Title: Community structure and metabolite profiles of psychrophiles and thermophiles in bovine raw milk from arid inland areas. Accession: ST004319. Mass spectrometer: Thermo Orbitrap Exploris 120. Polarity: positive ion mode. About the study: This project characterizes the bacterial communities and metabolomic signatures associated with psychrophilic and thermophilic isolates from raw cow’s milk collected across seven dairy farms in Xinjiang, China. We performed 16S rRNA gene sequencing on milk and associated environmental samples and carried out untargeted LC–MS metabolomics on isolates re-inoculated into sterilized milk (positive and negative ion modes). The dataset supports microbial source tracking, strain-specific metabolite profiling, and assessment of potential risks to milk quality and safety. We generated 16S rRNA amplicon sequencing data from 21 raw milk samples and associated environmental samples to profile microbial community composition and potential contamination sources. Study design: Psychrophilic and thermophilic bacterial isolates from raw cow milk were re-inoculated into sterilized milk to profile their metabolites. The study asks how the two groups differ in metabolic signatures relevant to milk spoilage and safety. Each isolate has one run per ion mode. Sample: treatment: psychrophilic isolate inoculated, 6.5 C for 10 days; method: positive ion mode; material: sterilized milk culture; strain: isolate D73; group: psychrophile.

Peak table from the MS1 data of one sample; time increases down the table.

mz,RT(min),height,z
128.0708,1.13,7.4e4,-
191.9834,1.13,7.0e4,-
167.0792,1.13,6.7e4,-
208.1336,1.13,6.5e4,-
394.1350,1.13,6.3e4,-
110.0602,1.13,5.2e4,-
231.0728,1.13,5.1e4,-
136.0760,1.13,5.1e4,-
150.9567,1.13,5.1e4,-
182.0815,1.13,4.5e4,-
168.9755,1.13,4.4e4,-
122.0966,1.14,2.7e5,1
169.9776,1.14,1.5e5,-
204.9672,1.14,1.4e5,-
162.9718,1.14,1.4e5,-
102.0913,1.14,7.2e4,-
316.1032,1.14,7.1e4,-
264.7045,1.14,7.0e4,-
111.9846,1.14,6.5e4,-
139.0505,1.14,5.6e4,-
193.1389,1.14,4.5e4,-
101.0118,1.14,4.3e4,-
236.1286,1.14,4.3e4,-
346.2230,1.14,1.1e5,-
174.9768,1.14,4.7e4,-
302.1967,1.15,4.3e5,1
115.9643,1.15,2.1e5,-
221.1701,1.15,2.2e5,2
293.1915,1.15,6.6e4,-
130.0864,1.15,5.7e4,-
180.9901,1.16,6.1e4,-
244.1916,1.16,7.0e4,-
149.9563,1.17,6.5e4,-
165.9830,1.17,6.2e4,-
111.5219,1.17,6.2e4,-
181.9928,1.17,4.5e4,-
203.0083,1.17,9.8e4,-
258.1704,1.17,6.3e4,-
181.0264,1.18,4.7e5,-
198.0529,1.18,8.4e4,-
